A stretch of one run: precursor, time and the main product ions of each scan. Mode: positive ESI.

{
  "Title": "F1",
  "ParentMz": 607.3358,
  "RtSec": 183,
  "Mz": [230.103, 337.217, 213.078, 365.212, 136.060, 231.106, 86.076, 133.043, 213.146, 217.122, 185.153, 110.053, 211.132, 183.134, 245.117, 595.325, 252.125, 342.234],
  "ab": [1.00, 0.27, 0.25, 0.23, 0.21, 0.19, 0.16, 0.13, 0.13, 0.13, 0.13, 0.13, 0.13, 0.12, 0.10, 0.10, 0.09, 0.08]
}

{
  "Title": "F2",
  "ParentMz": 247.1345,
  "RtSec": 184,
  "Mz": [120.062, 174.114, 113.018, 219.139, 118.056, 85.021, 102.031, 93.051, 131.055, 175.115, 105.059, 114.022, 117.051, 77.021, 103.037, 206.098, 156.074, 220.146],
  "ab": [1.00, 0.78, 0.15, 0.15, 0.11, 0.11, 0.10, 0.10, 0.09, 0.07, 0.07, 0.07, 0.07, 0.07, 0.07, 0.06, 0.06, 0.06]
}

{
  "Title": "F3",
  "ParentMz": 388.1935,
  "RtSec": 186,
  "Mz": [171.135, 368.666, 120.064, 360.151, 359.660, 320.132, 384.652, 361.657, 318.106, 177.088, 297.140, 360.662, 359.162, 369.167, 345.661, 166.071, 245.117, 311.129],
  "ab": [1.00, 0.66, 0.42, 0.34, 0.31, 0.29, 0.28, 0.27, 0.26, 0.26, 0.23, 0.23, 0.21, 0.20, 0.17, 0.17, 0.17, 0.17]
}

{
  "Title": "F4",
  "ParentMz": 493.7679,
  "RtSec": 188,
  "Mz": [116.052, 136.060, 337.213, 235.132, 217.118, 155.066, 245.120, 365.208, 252.125, 338.217, 399.198, 229.146, 246.125, 86.078, 183.137, 120.064, 173.117, 137.065],
  "ab": [1.00, 0.92, 0.86, 0.60, 0.51, 0.46, 0.43, 0.42, 0.41, 0.40, 0.27, 0.24, 0.22, 0.22, 0.22, 0.21, 0.20, 0.18]
}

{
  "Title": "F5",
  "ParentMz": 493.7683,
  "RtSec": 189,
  "Mz": [136.061, 116.053, 365.212, 399.196, 245.116, 235.131, 337.217, 229.142, 217.121, 252.123, 183.137, 366.218, 185.079, 302.132, 480.284, 213.151, 143.100, 115.069],
  "ab": [1.00, 0.71, 0.63, 0.47, 0.42, 0.40, 0.31, 0.30, 0.24, 0.23, 0.20, 0.19, 0.17, 0.16, 0.16, 0.13, 0.12, 0.11]
}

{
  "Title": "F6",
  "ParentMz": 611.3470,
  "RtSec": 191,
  "Mz": [245.104, 296.189, 197.117, 583.325, 395.257, 169.120, 246.109, 455.259, 584.329, 101.053, 342.175, 492.318, 217.121, 297.191, 209.080, 120.063, 427.262, 84.025],
  "ab": [1.00, 0.23, 0.23, 0.18, 0.14, 0.14, 0.10, 0.10, 0.09, 0.09, 0.08, 0.08, 0.07, 0.07, 0.06, 0.06, 0.06, 0.06]
}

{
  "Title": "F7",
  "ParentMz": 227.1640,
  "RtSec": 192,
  "Mz": [154.145, 86.076, 114.074, 182.145, 227.160, 199.168, 95.065, 119.944, 139.957, 113.841, 97.067, 184.181, 168.890, 181.154, 84.939, 96.062, 114.944, 181.082],
  "ab": [1.00, 0.77, 0.35, 0.28, 0.11, 0.10, 0.08, 0.08, 0.08, 0.07, 0.07, 0.07, 0.06, 0.06, 0.06, 0.06, 0.05, 0.05]
}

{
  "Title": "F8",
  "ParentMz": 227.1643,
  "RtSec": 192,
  "Mz": [86.077, 154.145, 114.075, 199.170, 98.079, 84.940, 182.141, 227.161, 97.021, 112.091, 164.134, 127.085, 87.084, 144.072, 217.066, 90.932, 155.151, 98.040],
  "ab": [1.00, 0.45, 0.29, 0.21, 0.17, 0.11, 0.10, 0.08, 0.06, 0.06, 0.06, 0.05, 0.05, 0.05, 0.05, 0.05, 0.05, 0.04]
}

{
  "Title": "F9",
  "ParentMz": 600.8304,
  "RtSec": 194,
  "Mz": [217.122, 189.072, 360.185, 245.114, 340.128, 459.196, 229.141, 345.171, 86.079, 361.186, 156.065, 527.266, 197.117, 183.064, 91.034, 116.056, 527.235, 136.056],
  "ab": [1.00, 0.53, 0.52, 0.34, 0.29, 0.17, 0.17, 0.17, 0.17, 0.16, 0.15, 0.15, 0.15, 0.15, 0.15, 0.14, 0.13, 0.13]
}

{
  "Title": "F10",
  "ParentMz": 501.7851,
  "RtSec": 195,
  "Mz": [229.144, 185.151, 136.059, 86.077, 245.118, 383.222, 217.123, 137.062, 155.065, 261.110, 120.063, 286.164, 213.154, 127.070, 399.199, 343.157, 83.041, 246.117],
  "ab": [1.00, 0.70, 0.69, 0.59, 0.47, 0.47, 0.37, 0.26, 0.25, 0.24, 0.23, 0.21, 0.20, 0.17, 0.17, 0.16, 0.14, 0.14]
}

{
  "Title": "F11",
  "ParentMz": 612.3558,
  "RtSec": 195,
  "Mz": [199.132, 583.322, 245.103, 227.091, 344.178, 171.135, 200.133, 343.177, 345.178, 455.262, 86.077, 120.064, 197.118, 486.276, 183.136, 584.335, 342.173, 84.025],
  "ab": [1.00, 0.84, 0.60, 0.55, 0.51, 0.32, 0.28, 0.27, 0.26, 0.25, 0.24, 0.23, 0.21, 0.20, 0.19, 0.19, 0.19, 0.18]
}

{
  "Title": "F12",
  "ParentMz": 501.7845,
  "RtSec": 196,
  "Mz": [229.144, 383.225, 155.064, 136.059, 217.122, 185.153, 213.148, 86.076, 245.120, 286.166, 261.112, 399.195, 129.084, 211.132, 371.201, 214.151, 457.277, 186.158],
  "ab": [1.00, 0.51, 0.39, 0.38, 0.32, 0.28, 0.27, 0.26, 0.24, 0.22, 0.20, 0.12, 0.12, 0.11, 0.11, 0.10, 0.09, 0.09]
}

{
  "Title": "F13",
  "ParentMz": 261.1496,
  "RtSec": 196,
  "Mz": [120.063, 188.132, 114.023, 216.125, 105.051, 86.075, 114.073, 93.052, 113.018, 170.089, 91.035, 233.156, 121.068, 129.054, 103.037, 237.049],
  "ab": [1.00, 0.26, 0.12, 0.12, 0.10, 0.09, 0.08, 0.08, 0.07, 0.07, 0.06, 0.06, 0.05, 0.05, 0.04, 0.04]
}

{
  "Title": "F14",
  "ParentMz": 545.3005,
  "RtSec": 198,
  "Mz": [383.222, 201.111, 229.142, 173.114, 300.183, 120.065, 245.111, 127.069, 453.200, 202.114, 155.063, 86.077, 301.184, 399.196, 233.116, 235.133, 365.216, 217.119],
  "ab": [1.00, 0.97, 0.75, 0.39, 0.37, 0.27, 0.24, 0.19, 0.19, 0.18, 0.18, 0.17, 0.17, 0.17, 0.15, 0.14, 0.11, 0.10]
}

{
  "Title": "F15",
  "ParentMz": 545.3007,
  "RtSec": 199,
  "Mz": [229.145, 383.219, 201.109, 173.114, 286.167, 337.219, 453.198, 120.062, 300.187, 211.095, 202.108, 245.111, 86.076, 155.065, 136.058, 384.237, 116.052, 287.172],
  "ab": [1.00, 0.64, 0.59, 0.54, 0.37, 0.35, 0.33, 0.31, 0.29, 0.28, 0.23, 0.22, 0.20, 0.20, 0.19, 0.19, 0.18, 0.16]
}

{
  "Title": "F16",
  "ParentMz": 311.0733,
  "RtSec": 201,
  "Mz": [156.062, 108.027, 155.997, 311.072, 245.092, 92.030, 173.043, 154.047, 157.065, 218.011, 109.029, 295.100, 157.993, 127.033, 246.094],
  "ab": [1.00, 0.48, 0.46, 0.30, 0.19, 0.18, 0.14, 0.12, 0.11, 0.06, 0.05, 0.05, 0.05, 0.04, 0.04]
}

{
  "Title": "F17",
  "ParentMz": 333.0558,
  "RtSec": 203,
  "Mz": [333.053, 130.047, 131.055, 177.039, 241.966, 170.046, 108.024, 306.167, 84.059, 115.066, 158.048, 169.087, 110.055, 212.912, 267.029, 143.067, 252.034, 289.051],
  "ab": [1.00, 0.21, 0.13, 0.12, 0.10, 0.07, 0.06, 0.06, 0.06, 0.06, 0.06, 0.06, 0.06, 0.06, 0.06, 0.06, 0.05, 0.05]
}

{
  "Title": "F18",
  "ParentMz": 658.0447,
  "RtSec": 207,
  "Mz": [245.107, 86.078, 583.328, 344.174, 246.104, 211.132, 584.315, 197.117, 86.040, 227.092, 101.054, 373.180, 455.271, 129.087, 147.059, 173.116, 342.167, 358.205],
  "ab": [1.00, 0.45, 0.38, 0.29, 0.28, 0.27, 0.22, 0.21, 0.18, 0.18, 0.16, 0.16, 0.15, 0.15, 0.14, 0.14, 0.14, 0.13]
}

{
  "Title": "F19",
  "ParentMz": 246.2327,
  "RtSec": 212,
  "Mz": [246.232, 228.221, 102.075, 106.069, 229.225, 88.057, 97.085, 216.911, 227.064, 184.191, 89.062, 154.058, 172.059, 90.065, 145.072, 164.942, 103.033, 121.057],
  "ab": [1.00, 0.34, 0.15, 0.11, 0.10, 0.10, 0.06, 0.06, 0.05, 0.04, 0.04, 0.04, 0.04, 0.04, 0.04, 0.03, 0.03, 0.03]
}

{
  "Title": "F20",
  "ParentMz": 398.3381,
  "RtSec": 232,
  "Mz": [398.335, 90.956, 200.903, 297.903, 194.988, 266.894, 197.063, 249.055, 396.298, 381.230, 191.053, 274.954, 327.027, 188.928, 275.142, 266.133, 213.134, 262.908],
  "ab": [1.00, 0.13, 0.10, 0.10, 0.09, 0.08, 0.08, 0.08, 0.06, 0.06, 0.06, 0.06, 0.05, 0.05, 0.05, 0.05, 0.04, 0.04]
}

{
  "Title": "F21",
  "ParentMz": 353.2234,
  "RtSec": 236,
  "Mz": [233.180, 234.183, 217.145, 173.089, 213.271, 161.005, 329.081, 233.147, 242.907, 80.925, 245.046, 344.351, 242.187, 107.065, 164.904, 299.191, 247.073, 274.879],
  "ab": [1.00, 0.32, 0.14, 0.11, 0.09, 0.08, 0.08, 0.08, 0.08, 0.08, 0.08, 0.08, 0.07, 0.07, 0.07, 0.07, 0.06, 0.06]
}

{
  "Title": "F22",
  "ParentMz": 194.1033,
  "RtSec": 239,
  "Mz": [135.028, 107.032, 170.945, 181.859, 123.992, 118.894, 161.903, 107.940, 117.917, 192.160, 149.090, 157.018, 134.964, 133.925, 106.039, 194.103, 136.030, 174.033],
  "ab": [1.00, 0.65, 0.11, 0.10, 0.09, 0.07, 0.07, 0.07, 0.07, 0.06, 0.06, 0.06, 0.06, 0.06, 0.05, 0.05, 0.05, 0.05]
}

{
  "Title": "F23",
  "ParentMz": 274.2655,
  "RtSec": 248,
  "Mz": [274.264, 88.055, 194.939, 230.234, 256.253, 103.032, 84.942, 205.124, 230.916, 228.949, 80.928, 106.067, 270.837, 102.073, 253.073, 188.955, 76.906, 184.157],
  "ab": [1.00, 0.15, 0.12, 0.12, 0.11, 0.10, 0.10, 0.09, 0.09, 0.08, 0.08, 0.08, 0.07, 0.07, 0.07, 0.07, 0.07, 0.07]
}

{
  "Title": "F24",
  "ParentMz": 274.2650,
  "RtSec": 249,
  "Mz": [274.264, 88.056, 256.254, 106.068, 102.073, 230.237, 107.071, 89.059, 158.914, 212.227, 209.878, 257.256, 103.034, 103.982, 170.942, 86.043, 99.970, 252.941],
  "ab": [1.00, 0.16, 0.11, 0.07, 0.05, 0.03, 0.02, 0.02, 0.02, 0.01, 0.01, 0.01, 0.01, 0.01, 0.01, 0.01, 0.01, 0.01]
}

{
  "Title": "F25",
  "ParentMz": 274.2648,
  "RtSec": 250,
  "Mz": [274.265, 88.056, 256.253, 106.068, 102.073, 230.236, 257.259, 212.224, 85.079, 103.075],
  "ab": [1.00, 0.23, 0.19, 0.14, 0.04, 0.02, 0.02, 0.02, 0.02, 0.01]
}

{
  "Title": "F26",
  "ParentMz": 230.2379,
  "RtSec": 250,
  "Mz": [230.238, 212.227, 84.940, 155.064, 181.084, 132.085, 109.083, 124.068, 93.051, 184.059, 98.085, 134.996, 136.921, 158.975, 225.857],
  "ab": [1.00, 0.21, 0.20, 0.14, 0.11, 0.09, 0.08, 0.08, 0.07, 0.07, 0.06, 0.06, 0.05, 0.04, 0.04]
}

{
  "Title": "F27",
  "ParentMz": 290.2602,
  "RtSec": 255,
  "Mz": [242.236, 243.240, 290.259, 118.069, 193.005, 272.251, 247.032, 288.280, 158.892, 116.053, 206.910, 223.105, 212.134, 118.986, 161.085, 106.055, 266.954, 100.056],
  "ab": [1.00, 0.35, 0.30, 0.18, 0.15, 0.15, 0.15, 0.13, 0.12, 0.11, 0.11, 0.11, 0.11, 0.10, 0.10, 0.10, 0.10, 0.09]
}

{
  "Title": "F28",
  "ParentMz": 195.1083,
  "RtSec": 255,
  "Mz": [135.028, 107.032, 136.030, 124.024, 98.040, 154.060, 79.034, 135.075, 149.091, 173.000, 113.920],
  "ab": [1.00, 0.55, 0.16, 0.12, 0.11, 0.10, 0.10, 0.08, 0.08, 0.08, 0.08]
}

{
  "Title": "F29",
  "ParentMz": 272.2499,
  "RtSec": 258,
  "Mz": [254.237, 100.058, 106.069, 272.251, 88.055, 256.253, 86.041, 255.239, 230.238, 145.086, 158.910, 93.049, 221.009, 111.058, 231.881, 109.087, 227.961, 85.084],
  "ab": [1.00, 0.34, 0.30, 0.25, 0.25, 0.23, 0.23, 0.10, 0.09, 0.08, 0.07, 0.07, 0.06, 0.06, 0.06, 0.06, 0.06, 0.05]
}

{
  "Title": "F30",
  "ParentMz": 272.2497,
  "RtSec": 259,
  "Mz": [254.239, 100.057, 88.057, 106.067, 272.249, 230.236, 158.914, 256.258, 212.223, 255.241, 229.069, 97.047, 151.007, 186.909, 104.052, 206.978, 99.010, 209.070],
  "ab": [1.00, 0.46, 0.31, 0.29, 0.20, 0.16, 0.13, 0.11, 0.10, 0.10, 0.09, 0.08, 0.08, 0.08, 0.08, 0.08, 0.07, 0.07]
}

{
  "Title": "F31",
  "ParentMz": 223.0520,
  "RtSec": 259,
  "Mz": [209.002, 207.020, 190.987, 209.999, 119.074, 156.959, 192.878, 152.873, 91.037, 122.932, 152.057, 160.950, 140.945, 151.007, 84.936, 191.985],
  "ab": [1.00, 0.88, 0.68, 0.39, 0.34, 0.27, 0.27, 0.21, 0.21, 0.21, 0.21, 0.21, 0.20, 0.20, 0.19, 0.19]
}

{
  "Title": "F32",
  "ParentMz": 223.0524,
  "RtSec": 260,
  "Mz": [209.002, 190.987, 207.019, 210.997, 208.025, 176.970, 194.982, 148.935, 120.038, 119.944, 196.996, 169.019, 159.917, 175.080, 102.929, 132.999, 210.019, 188.900],
  "ab": [1.00, 0.52, 0.31, 0.20, 0.19, 0.17, 0.17, 0.15, 0.13, 0.12, 0.11, 0.11, 0.10, 0.10, 0.09, 0.09, 0.09, 0.09]
}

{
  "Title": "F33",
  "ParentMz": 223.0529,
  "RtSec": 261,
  "Mz": [207.020, 190.989, 209.000, 194.982, 191.992, 192.982, 194.936, 100.058, 178.955, 141.917, 148.984, 179.955, 192.964, 105.054, 95.068, 84.939, 101.930, 209.995],
  "ab": [1.00, 0.75, 0.38, 0.16, 0.15, 0.15, 0.12, 0.11, 0.11, 0.11, 0.11, 0.11, 0.10, 0.09, 0.08, 0.08, 0.08, 0.07]
}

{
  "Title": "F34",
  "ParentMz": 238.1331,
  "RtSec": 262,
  "Mz": [178.111, 238.137, 179.114, 165.021, 121.998, 94.046, 112.910, 154.929, 91.031, 148.060, 167.046, 209.090, 109.047, 116.891, 212.935, 202.882, 179.053],
  "ab": [1.00, 0.20, 0.12, 0.11, 0.10, 0.08, 0.08, 0.08, 0.07, 0.07, 0.06, 0.06, 0.06, 0.06, 0.06, 0.06, 0.05]
}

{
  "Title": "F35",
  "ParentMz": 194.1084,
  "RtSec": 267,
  "Mz": [135.027, 107.030, 194.106, 79.035, 137.033, 131.988, 136.029, 102.928, 95.047, 77.019, 94.047, 95.027, 140.012, 152.940],
  "ab": [1.00, 0.55, 0.32, 0.09, 0.09, 0.09, 0.09, 0.08, 0.07, 0.06, 0.06, 0.06, 0.06, 0.04]
}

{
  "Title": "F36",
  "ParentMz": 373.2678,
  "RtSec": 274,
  "Mz": [355.253, 145.086, 159.099, 254.193, 201.155, 213.152, 319.236, 245.144, 157.086, 199.137, 357.265, 161.119, 185.115, 135.104, 253.186, 255.195, 105.056, 227.135],
  "ab": [1.00, 0.33, 0.32, 0.31, 0.29, 0.25, 0.25, 0.24, 0.24, 0.23, 0.23, 0.22, 0.22, 0.21, 0.21, 0.21, 0.19, 0.19]
}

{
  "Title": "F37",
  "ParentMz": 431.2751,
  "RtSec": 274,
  "Mz": [431.272, 90.955, 429.256, 292.935, 230.098, 231.060, 211.050, 120.968, 184.940, 274.865, 216.904, 133.082, 201.151, 343.695, 102.994, 312.775, 397.162, 261.118],
  "ab": [1.00, 0.26, 0.13, 0.07, 0.07, 0.07, 0.07, 0.06, 0.06, 0.06, 0.06, 0.06, 0.05, 0.05, 0.05, 0.05, 0.05, 0.05]
}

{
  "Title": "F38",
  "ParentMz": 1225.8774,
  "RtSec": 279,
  "Mz": [373.268, 355.257, 817.585, 374.271, 818.589, 356.260, 391.279, 799.574, 800.578, 819.592],
  "ab": [1.00, 0.45, 0.28, 0.26, 0.15, 0.12, 0.09, 0.08, 0.05, 0.04]
}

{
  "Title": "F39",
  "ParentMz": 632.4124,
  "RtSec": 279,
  "Mz": [355.257, 356.261, 465.249, 373.269, 447.238, 431.271, 466.254, 374.271, 483.260, 448.240, 337.244, 432.275],
  "ab": [1.00, 0.29, 0.27, 0.24, 0.17, 0.16, 0.10, 0.07, 0.06, 0.05, 0.05, 0.04]
}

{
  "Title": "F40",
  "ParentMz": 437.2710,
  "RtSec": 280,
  "Mz": [355.258, 409.176, 434.285, 427.187, 407.158, 356.268, 408.181, 161.119, 410.177, 435.287, 405.142, 317.862, 254.195, 213.145, 428.202, 411.180, 159.099, 167.092],
  "ab": [1.00, 0.34, 0.24, 0.23, 0.22, 0.21, 0.18, 0.15, 0.11, 0.10, 0.10, 0.10, 0.09, 0.09, 0.09, 0.08, 0.07, 0.07]
}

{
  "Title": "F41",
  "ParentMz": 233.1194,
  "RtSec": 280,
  "Mz": [224.113, 91.035, 81.050, 93.051, 170.064, 206.099, 156.045, 183.101, 169.058, 97.942, 107.066, 215.103, 154.047, 92.036, 174.068, 167.043, 166.957, 211.045],
  "ab": [1.00, 0.44, 0.34, 0.34, 0.31, 0.28, 0.27, 0.19, 0.18, 0.16, 0.16, 0.16, 0.15, 0.14, 0.14, 0.14, 0.13, 0.13]
}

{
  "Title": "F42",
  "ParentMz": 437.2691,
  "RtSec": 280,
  "Mz": [355.256, 434.288, 409.184, 356.262, 427.183, 410.172, 245.148, 435.282, 199.137, 357.258, 428.198, 183.146, 429.190, 429.226, 147.099, 159.107, 411.178, 193.057],
  "ab": [1.00, 0.73, 0.29, 0.29, 0.25, 0.19, 0.15, 0.14, 0.09, 0.09, 0.08, 0.08, 0.07, 0.07, 0.07, 0.07, 0.07, 0.07]
}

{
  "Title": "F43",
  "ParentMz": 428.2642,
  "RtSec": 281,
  "Mz": [355.257, 356.260, 411.215, 373.269, 213.152, 337.249, 199.135],
  "ab": [1.00, 0.33, 0.07, 0.05, 0.04, 0.04, 0.04]
}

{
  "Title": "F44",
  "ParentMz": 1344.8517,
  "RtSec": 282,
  "Mz": [839.568, 840.571, 431.273, 841.574, 432.278],
  "ab": [1.00, 0.54, 0.29, 0.15, 0.08]
}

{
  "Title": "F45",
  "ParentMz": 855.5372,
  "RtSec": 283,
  "Mz": [855.535, 447.241, 465.252, 453.251, 483.259, 355.254, 466.257, 432.270, 652.390, 171.062, 431.276, 373.270, 414.286, 633.374, 599.374, 417.236, 484.265, 433.293],
  "ab": [1.00, 0.59, 0.49, 0.42, 0.28, 0.20, 0.14, 0.11, 0.11, 0.08, 0.08, 0.08, 0.08, 0.08, 0.06, 0.06, 0.06, 0.05]
}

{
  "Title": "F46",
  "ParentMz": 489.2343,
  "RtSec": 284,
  "Mz": [447.236, 431.273, 465.249, 429.228, 80.926, 453.257, 355.260, 411.217, 433.236, 454.264, 483.263, 449.285, 145.089, 295.236, 393.207, 107.073, 438.217, 420.722],
  "ab": [1.00, 0.79, 0.78, 0.50, 0.49, 0.46, 0.38, 0.21, 0.20, 0.20, 0.16, 0.14, 0.13, 0.13, 0.13, 0.12, 0.11, 0.11]
}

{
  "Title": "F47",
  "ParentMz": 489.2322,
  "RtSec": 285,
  "Mz": [465.252, 447.239, 431.275, 80.928, 411.220, 454.255, 483.254, 453.259, 456.248, 466.255, 456.753, 432.287, 337.240, 393.205, 429.225, 119.064, 152.055, 435.256],
  "ab": [1.00, 0.59, 0.45, 0.29, 0.21, 0.18, 0.18, 0.14, 0.13, 0.13, 0.12, 0.11, 0.11, 0.10, 0.08, 0.07, 0.07, 0.07]
}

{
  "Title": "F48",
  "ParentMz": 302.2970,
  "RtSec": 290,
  "Mz": [302.298, 284.287, 88.058, 165.020, 300.095, 106.066, 240.265, 278.919, 242.932, 193.888, 243.080, 150.993, 81.049, 270.902, 293.086, 204.887, 216.910, 174.034],
  "ab": [1.00, 0.28, 0.22, 0.17, 0.15, 0.14, 0.13, 0.11, 0.11, 0.11, 0.11, 0.10, 0.09, 0.09, 0.08, 0.08, 0.08, 0.06]
}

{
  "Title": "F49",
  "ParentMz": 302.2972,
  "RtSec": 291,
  "Mz": [302.296, 88.056, 102.072, 284.285, 106.068, 240.259, 85.083, 166.990, 190.007, 188.073, 122.001, 159.015, 90.959, 115.036, 186.097, 163.956, 285.287, 103.037],
  "ab": [1.00, 0.20, 0.16, 0.12, 0.09, 0.07, 0.05, 0.05, 0.04, 0.04, 0.04, 0.04, 0.04, 0.03, 0.03, 0.03, 0.03, 0.03]
}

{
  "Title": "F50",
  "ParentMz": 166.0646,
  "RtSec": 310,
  "Mz": [84.940, 102.950, 122.077, 120.062, 104.009, 88.052, 111.028, 109.060, 134.922, 123.073],
  "ab": [1.00, 0.12, 0.10, 0.09, 0.08, 0.08, 0.06, 0.06, 0.06, 0.06]
}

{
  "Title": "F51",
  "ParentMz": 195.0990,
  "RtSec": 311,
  "Mz": [135.028, 107.031, 136.033, 153.055, 177.122, 170.941, 91.038, 174.935, 76.003, 176.924],
  "ab": [1.00, 0.70, 0.17, 0.08, 0.08, 0.07, 0.06, 0.06, 0.06, 0.06]
}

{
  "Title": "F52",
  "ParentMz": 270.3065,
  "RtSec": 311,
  "Mz": [270.307, 186.210, 102.110, 187.213, 85.081, 184.195, 240.128, 84.942, 157.003, 213.124, 115.071, 227.236],
  "ab": [1.00, 0.30, 0.05, 0.04, 0.04, 0.04, 0.01, 0.01, 0.01, 0.01, 0.01, 0.01]
}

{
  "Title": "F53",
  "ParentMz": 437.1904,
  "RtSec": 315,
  "Mz": [437.188, 293.073, 344.187, 310.906, 398.319, 193.040, 194.921, 290.872, 121.081, 293.817, 236.152, 169.995, 90.956, 192.011, 269.062, 162.904, 128.937, 186.926],
  "ab": [1.00, 0.15, 0.12, 0.11, 0.10, 0.09, 0.09, 0.09, 0.08, 0.07, 0.07, 0.07, 0.07, 0.07, 0.06, 0.06, 0.05, 0.05]
}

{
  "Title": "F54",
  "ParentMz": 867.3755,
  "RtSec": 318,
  "Mz": [453.163, 454.171, 455.160, 438.189, 454.863],
  "ab": [1.00, 0.25, 0.13, 0.04, 0.04]
}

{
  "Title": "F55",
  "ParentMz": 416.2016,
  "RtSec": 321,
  "Mz": [119.069, 135.064, 107.068, 120.071, 91.035, 90.956, 77.018, 117.052],
  "ab": [1.00, 0.15, 0.13, 0.09, 0.06, 0.05, 0.05, 0.04]
}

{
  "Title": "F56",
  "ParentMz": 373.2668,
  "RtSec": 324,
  "Mz": [355.258, 135.101, 145.087, 105.052, 121.084, 261.178, 255.206, 356.261, 173.117, 81.049, 186.122, 229.145, 107.069, 133.084, 131.067, 212.152, 146.043, 273.175],
  "ab": [1.00, 0.32, 0.32, 0.24, 0.23, 0.20, 0.19, 0.19, 0.16, 0.16, 0.15, 0.15, 0.13, 0.13, 0.12, 0.12, 0.11, 0.11]
}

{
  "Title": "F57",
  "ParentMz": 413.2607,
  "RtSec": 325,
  "Mz": [119.069, 413.263, 133.050, 135.062, 107.073, 220.927, 136.070, 196.028, 291.122, 228.960, 85.005, 370.194, 308.374, 396.004, 250.165, 250.884, 229.150],
  "ab": [1.00, 0.37, 0.13, 0.13, 0.09, 0.09, 0.08, 0.07, 0.07, 0.07, 0.06, 0.06, 0.06, 0.06, 0.05, 0.05, 0.04]
}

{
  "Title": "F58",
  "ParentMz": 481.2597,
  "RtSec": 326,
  "Mz": [435.243, 436.243, 276.955, 115.983, 206.913, 365.061, 200.980, 140.048, 158.921, 285.077, 219.048, 380.987, 457.279, 129.086, 218.956, 268.957, 250.834],
  "ab": [1.00, 0.33, 0.13, 0.11, 0.10, 0.10, 0.10, 0.10, 0.09, 0.09, 0.08, 0.08, 0.07, 0.06, 0.06, 0.06, 0.05]
}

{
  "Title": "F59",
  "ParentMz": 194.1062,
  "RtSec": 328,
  "Mz": [135.028, 107.030, 136.031, 105.049, 136.087, 111.010, 82.044],
  "ab": [1.00, 0.69, 0.17, 0.07, 0.07, 0.06, 0.06]
}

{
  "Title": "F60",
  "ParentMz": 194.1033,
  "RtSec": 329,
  "Mz": [135.028, 107.031, 136.033, 84.942, 108.062, 147.019, 100.916, 125.055],
  "ab": [1.00, 0.27, 0.10, 0.07, 0.07, 0.05, 0.05, 0.04]
}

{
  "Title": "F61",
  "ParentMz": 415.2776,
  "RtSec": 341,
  "Mz": [415.277, 357.273, 413.236, 358.276, 221.140, 175.132, 121.083, 395.217, 107.066, 247.158, 135.101, 215.169, 147.101, 81.049, 195.125, 109.085, 133.084, 145.085],
  "ab": [1.00, 0.13, 0.05, 0.05, 0.03, 0.02, 0.02, 0.02, 0.02, 0.02, 0.02, 0.02, 0.02, 0.02, 0.01, 0.01, 0.01, 0.01]
}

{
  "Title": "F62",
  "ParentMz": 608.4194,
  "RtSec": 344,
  "Mz": [357.273, 358.276, 449.253, 431.243, 467.267, 450.258, 403.266, 432.245, 468.272, 339.261, 412.272],
  "ab": [1.00, 0.28, 0.23, 0.20, 0.16, 0.11, 0.06, 0.05, 0.05, 0.05, 0.04]
}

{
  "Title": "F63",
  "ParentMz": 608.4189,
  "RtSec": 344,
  "Mz": [357.272, 358.275, 449.254, 431.244, 467.265, 394.264, 413.228, 339.262, 432.244, 261.174, 359.275],
  "ab": [1.00, 0.33, 0.24, 0.19, 0.18, 0.06, 0.06, 0.06, 0.05, 0.04, 0.04]
}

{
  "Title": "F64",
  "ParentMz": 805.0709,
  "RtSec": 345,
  "Mz": [415.277, 416.280, 433.288],
  "ab": [1.00, 0.22, 0.16]
}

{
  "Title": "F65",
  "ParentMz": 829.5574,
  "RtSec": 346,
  "Mz": [437.260, 437.191, 438.263, 415.277, 829.551, 438.193, 757.527],
  "ab": [1.00, 0.27, 0.25, 0.14, 0.08, 0.06, 0.04]
}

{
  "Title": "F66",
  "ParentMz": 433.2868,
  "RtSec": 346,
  "Mz": [431.243, 357.273, 413.231, 395.221, 414.238, 215.168, 149.117, 358.276, 93.052, 135.100, 396.220, 201.150, 275.191, 147.101, 247.160, 195.123, 161.117, 175.136],
  "ab": [1.00, 0.82, 0.72, 0.38, 0.18, 0.16, 0.13, 0.12, 0.11, 0.11, 0.09, 0.08, 0.08, 0.08, 0.08, 0.08, 0.07, 0.07]
}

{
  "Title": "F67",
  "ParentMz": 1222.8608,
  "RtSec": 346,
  "Mz": [829.559, 830.563, 437.260, 831.562, 438.261, 825.544],
  "ab": [1.00, 0.50, 0.50, 0.13, 0.10, 0.04]
}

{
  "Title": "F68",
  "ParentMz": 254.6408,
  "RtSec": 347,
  "Mz": [225.120, 207.110, 234.125, 91.034, 177.072, 171.072, 184.080, 149.120, 170.064, 93.052, 190.079, 197.089, 95.064, 130.032, 178.082, 81.048, 198.104, 135.040],
  "ab": [1.00, 0.32, 0.28, 0.27, 0.26, 0.25, 0.23, 0.23, 0.20, 0.17, 0.16, 0.15, 0.15, 0.14, 0.14, 0.13, 0.13, 0.13]
}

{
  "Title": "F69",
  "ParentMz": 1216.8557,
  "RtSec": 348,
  "Mz": [823.545, 824.547, 829.562, 437.261, 830.565, 825.550, 438.266],
  "ab": [1.00, 0.59, 0.40, 0.28, 0.15, 0.13, 0.07]
}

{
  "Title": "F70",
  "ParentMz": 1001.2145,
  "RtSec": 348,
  "Mz": [608.420, 608.923, 609.425, 357.273, 609.923, 823.543, 610.919, 610.420],
  "ab": [1.00, 0.93, 0.39, 0.13, 0.13, 0.06, 0.05, 0.04]
}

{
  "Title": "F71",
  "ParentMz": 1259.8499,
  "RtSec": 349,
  "Mz": [473.239, 475.236, 474.240, 476.238, 865.536, 829.562, 867.531],
  "ab": [1.00, 0.32, 0.25, 0.08, 0.08, 0.05, 0.04]
}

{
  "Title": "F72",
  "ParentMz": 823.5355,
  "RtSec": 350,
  "Mz": [823.545, 437.259, 449.257, 467.260, 431.249, 450.263, 627.884, 627.382, 432.241, 437.183, 449.217, 468.259, 415.277, 617.271, 410.208, 438.250, 160.963, 434.302],
  "ab": [1.00, 0.62, 0.31, 0.29, 0.20, 0.13, 0.10, 0.07, 0.07, 0.07, 0.07, 0.07, 0.06, 0.05, 0.04, 0.04, 0.04, 0.04]
}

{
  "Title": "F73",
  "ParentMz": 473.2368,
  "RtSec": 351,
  "Mz": [415.279, 431.233, 413.231, 449.251, 80.927, 432.250, 433.291, 450.252, 467.262, 411.179, 416.267, 235.120, 422.232, 439.253, 438.265, 140.055, 255.085, 393.688],
  "ab": [1.00, 0.41, 0.41, 0.38, 0.27, 0.23, 0.21, 0.16, 0.16, 0.15, 0.15, 0.14, 0.14, 0.12, 0.11, 0.10, 0.10, 0.10]
}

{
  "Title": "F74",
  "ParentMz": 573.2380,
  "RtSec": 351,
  "Mz": [437.260, 438.262, 415.284, 431.248, 505.255, 506.247, 528.215, 128.935, 195.084, 439.277, 489.726, 464.223, 545.165, 433.295, 450.254, 508.082, 82.999, 177.150],
  "ab": [1.00, 0.27, 0.16, 0.13, 0.11, 0.08, 0.08, 0.07, 0.07, 0.07, 0.07, 0.06, 0.06, 0.05, 0.05, 0.05, 0.05, 0.05]
}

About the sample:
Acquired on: maXis
Study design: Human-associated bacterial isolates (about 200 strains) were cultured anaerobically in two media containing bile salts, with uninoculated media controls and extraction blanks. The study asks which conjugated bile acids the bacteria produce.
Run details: time: 72 h anaerobic incubation; extract: methanol; medium: reinforced clostridial medium with bile salts; method: polar C18 reverse phase, positive ESI, maXis Q-ToF; strain: Propionibacterium acnes HL007PA1; run type: medium control
Title: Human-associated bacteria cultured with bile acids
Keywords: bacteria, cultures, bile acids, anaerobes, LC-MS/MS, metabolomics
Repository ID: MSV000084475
